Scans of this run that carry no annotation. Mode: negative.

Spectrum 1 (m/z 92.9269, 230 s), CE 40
m/z,RA
76.7256,71
77.7503,69
92.9269,999

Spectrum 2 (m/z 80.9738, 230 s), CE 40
m/z,RA
56.8676,999

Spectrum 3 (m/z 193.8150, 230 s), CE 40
m/z,RA
158.8458,97
160.8413,999
193.8146,45

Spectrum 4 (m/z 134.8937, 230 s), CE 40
m/z,RA
92.0242,313
99.9240,56
134.8930,999

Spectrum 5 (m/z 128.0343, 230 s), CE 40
m/z,RA
61.9871,182
74.5628,106
75.3049,110
128.0350,999

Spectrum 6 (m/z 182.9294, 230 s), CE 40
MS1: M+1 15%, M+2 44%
m/z,RA
61.9873,999
146.9702,72
182.9293,477

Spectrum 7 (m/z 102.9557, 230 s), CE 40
m/z,RA
54.4427,629
74.9924,999

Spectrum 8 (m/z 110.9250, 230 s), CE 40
m/z,RA
80.1292,190
110.9249,999

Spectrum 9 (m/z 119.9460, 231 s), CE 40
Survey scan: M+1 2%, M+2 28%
m/z,RA
56.8871,85
61.9873,999
64.9688,81
92.9591,574

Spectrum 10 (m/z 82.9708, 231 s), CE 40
m/z,RA
50.7164,676
52.4782,734
53.9061,873
54.3946,766
55.1172,738
56.7115,789
56.7174,885
57.6707,741
61.6411,999
62.3838,670
65.6728,709
66.1890,744
71.4941,764
72.6087,833
75.2927,859
76.4644,791
78.5976,875

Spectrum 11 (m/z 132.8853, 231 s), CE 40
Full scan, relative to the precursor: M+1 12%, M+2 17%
m/z,RA
60.0911,55
92.0239,396
99.9250,51
107.0347,75
115.9204,78
132.8854,999

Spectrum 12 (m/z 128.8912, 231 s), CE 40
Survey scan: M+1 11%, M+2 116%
m/z,RA
59.0121,31
102.9882,81
128.8914,999

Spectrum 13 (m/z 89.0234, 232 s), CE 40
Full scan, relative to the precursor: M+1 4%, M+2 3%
m/z,RA
71.0128,30
87.0074,16
89.0233,999

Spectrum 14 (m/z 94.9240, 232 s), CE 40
m/z,RA
78.9579,999
79.9566,118
94.9238,380

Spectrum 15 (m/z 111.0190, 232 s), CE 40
m/z,RA
68.9946,136
78.9084,173
80.0343,152
111.0193,999

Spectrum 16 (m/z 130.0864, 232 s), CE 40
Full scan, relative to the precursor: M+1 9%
m/z,RA
59.0123,135
64.0874,65
88.0390,63
102.9876,394
130.0863,999

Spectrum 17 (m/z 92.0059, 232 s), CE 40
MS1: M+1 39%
m/z,RA
92.0242,999

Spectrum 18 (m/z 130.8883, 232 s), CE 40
m/z,RA
59.0130,40
102.9740,24
102.9870,100
130.8883,999

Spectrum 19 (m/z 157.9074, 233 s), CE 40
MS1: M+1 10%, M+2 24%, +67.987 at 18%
m/z,RA
61.9873,231
70.9976,115
86.9928,177
102.9875,309
114.9877,185
125.8723,63
130.9827,999
131.9839,71
157.9070,182

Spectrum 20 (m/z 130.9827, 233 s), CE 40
m/z,RA
59.0125,180
85.0639,232
102.9872,999
115.9192,358

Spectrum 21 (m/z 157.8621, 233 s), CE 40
m/z,RA
61.9873,210
70.9978,105
86.9927,204
102.9876,324
114.9877,181
125.8721,60
130.9826,999
131.9839,62
157.8619,106

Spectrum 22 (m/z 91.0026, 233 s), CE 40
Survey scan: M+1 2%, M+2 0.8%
m/z,RA
52.4246,999
57.1655,839

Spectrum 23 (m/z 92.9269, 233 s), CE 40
m/z,RA
80.0869,90
92.9272,999

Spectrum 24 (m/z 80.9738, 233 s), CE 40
m/z,RA
59.9660,999

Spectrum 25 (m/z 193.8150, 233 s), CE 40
m/z,RA
158.8457,103
160.8413,999
193.8157,43

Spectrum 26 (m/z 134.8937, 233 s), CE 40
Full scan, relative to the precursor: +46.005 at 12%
m/z,RA
76.0206,24
92.0243,280
99.9252,24
134.8935,999

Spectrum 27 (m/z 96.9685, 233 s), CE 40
m/z,RA
78.9579,999
79.9559,108

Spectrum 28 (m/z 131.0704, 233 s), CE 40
m/z,RA
59.0126,315
85.0648,220
102.9881,999
115.9194,423
131.0688,216

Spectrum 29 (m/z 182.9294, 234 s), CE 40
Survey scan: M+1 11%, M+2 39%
m/z,RA
61.9873,999
146.9701,61
182.9295,467

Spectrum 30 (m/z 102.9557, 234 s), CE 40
m/z,RA
74.9925,820
83.0395,727
92.9593,999

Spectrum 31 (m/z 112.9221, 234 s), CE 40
m/z,RA
53.3935,136
57.2432,138
102.9880,285
112.9218,999

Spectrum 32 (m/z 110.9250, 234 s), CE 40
m/z,RA
102.1219,138
110.9247,999

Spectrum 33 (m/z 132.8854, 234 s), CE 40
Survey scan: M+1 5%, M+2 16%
m/z,RA
92.0245,444
107.0345,64
115.9196,109
117.1253,59
132.8856,999

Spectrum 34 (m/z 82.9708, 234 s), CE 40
m/z,RA
51.9057,760
51.9114,756
51.9993,999
56.9690,865
60.0314,779
66.9509,895
77.0677,887
79.0335,811
80.0481,971
80.0603,815
80.8685,815

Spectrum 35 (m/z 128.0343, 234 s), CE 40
m/z,RA
61.9881,108
76.6219,116
81.5684,104
128.0344,999

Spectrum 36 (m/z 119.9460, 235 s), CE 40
m/z,RA
61.9873,999
76.9641,150
92.9589,652
94.0292,107

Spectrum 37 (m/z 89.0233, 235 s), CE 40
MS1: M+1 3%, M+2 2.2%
m/z,RA
71.0128,27
87.0077,19
89.0233,999

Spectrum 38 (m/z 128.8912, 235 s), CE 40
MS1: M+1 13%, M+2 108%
m/z,RA
54.1468,25
102.9874,62
107.0584,21
128.8913,999

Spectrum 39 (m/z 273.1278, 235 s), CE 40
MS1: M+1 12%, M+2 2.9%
m/z,RA
61.9870,42
70.9972,66
86.9927,66
102.9871,88
114.9879,295
115.9882,43
130.9824,699
131.9837,67
132.9800,42
157.9072,74
158.9775,999
159.9051,62
159.9780,140
160.9750,81
215.2671,65
273.1271,447

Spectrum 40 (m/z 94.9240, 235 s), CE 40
m/z,RA
78.9580,999
79.9557,109
94.9239,401

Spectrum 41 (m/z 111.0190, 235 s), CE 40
m/z,RA
110.9248,944
111.0194,999

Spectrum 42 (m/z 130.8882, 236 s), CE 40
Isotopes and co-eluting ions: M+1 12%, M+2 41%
m/z,RA
58.8871,20
102.9879,108
103.0009,22
103.9904,21
112.9686,22
130.8884,999

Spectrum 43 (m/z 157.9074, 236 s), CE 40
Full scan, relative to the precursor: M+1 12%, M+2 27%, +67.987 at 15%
m/z,RA
61.9873,220
70.9977,101
86.9927,176
97.0646,89
102.9877,312
114.9878,171
125.8724,60
130.9827,999
131.9837,71
157.9073,180

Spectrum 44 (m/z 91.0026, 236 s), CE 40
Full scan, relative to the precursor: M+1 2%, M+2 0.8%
m/z,RA
50.7714,921
73.9023,902
80.1967,985
83.9340,860
88.6071,999

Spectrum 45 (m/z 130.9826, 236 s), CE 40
m/z,RA
59.0388,192
102.9871,999
115.9200,335

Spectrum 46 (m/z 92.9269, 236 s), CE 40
m/z,RA
62.1214,62
92.9270,999

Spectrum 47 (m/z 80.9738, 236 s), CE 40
m/z,RA
53.0517,945
55.5663,999

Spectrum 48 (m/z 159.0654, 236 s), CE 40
m/z,RA
61.9872,74
70.9978,112
86.9927,191
97.0649,123
102.9877,304
103.9884,45
114.9875,179
127.8691,48
130.9826,999
131.9838,145
132.9806,108
159.0654,63

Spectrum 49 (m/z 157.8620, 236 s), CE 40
m/z,RA
61.9873,241
70.9978,108
86.9927,193
97.0647,122
102.9875,310
114.9876,200
115.0756,42
125.8722,70
130.9826,999
131.9837,65
157.8623,120

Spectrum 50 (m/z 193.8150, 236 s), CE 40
m/z,RA
158.8457,99
160.8413,999
193.8148,43

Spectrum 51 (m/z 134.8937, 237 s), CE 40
m/z,RA
92.0243,307
99.9244,45
134.8937,999

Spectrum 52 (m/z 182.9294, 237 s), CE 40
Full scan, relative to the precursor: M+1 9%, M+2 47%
m/z,RA
61.9873,999
146.9697,63
182.9297,498

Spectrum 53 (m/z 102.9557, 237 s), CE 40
m/z,RA
54.5809,684
84.1467,799
89.3601,882
92.9581,999

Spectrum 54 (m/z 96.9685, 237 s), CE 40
m/z,RA
78.9579,999
79.9562,98

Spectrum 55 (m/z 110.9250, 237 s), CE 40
m/z,RA
57.3327,182
62.3457,173
67.0073,164
110.9250,999

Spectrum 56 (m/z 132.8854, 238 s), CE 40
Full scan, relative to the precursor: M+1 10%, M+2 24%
m/z,RA
92.0243,358
115.9195,110
132.8856,999

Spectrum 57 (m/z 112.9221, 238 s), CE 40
m/z,RA
51.9063,148
80.0589,164
102.9868,263
112.9217,999

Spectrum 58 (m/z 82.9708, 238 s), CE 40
m/z,RA
51.2055,766
52.5589,699
54.5987,999
64.5390,903
65.7492,903
66.5337,892
67.3789,887
68.0615,816
70.0481,967
71.6201,889
73.8310,842
74.4731,667
75.1920,925
77.7751,715
79.8284,674

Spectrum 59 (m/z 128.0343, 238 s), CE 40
m/z,RA
52.3470,121
52.6714,111
61.9871,161
128.0344,999

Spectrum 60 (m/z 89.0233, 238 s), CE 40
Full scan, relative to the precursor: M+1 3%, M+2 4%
m/z,RA
71.0128,29
87.0070,16
89.0233,999

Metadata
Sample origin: Homo sapiens
MS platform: Thermo Orbitrap Exploris 120
Sample: material: whole blood; method: negative ion mode, C18; chromatography: Reversed phase; ACQUITY UPLC BEH C18 (100 x 2.1mm,1.7um)
Project: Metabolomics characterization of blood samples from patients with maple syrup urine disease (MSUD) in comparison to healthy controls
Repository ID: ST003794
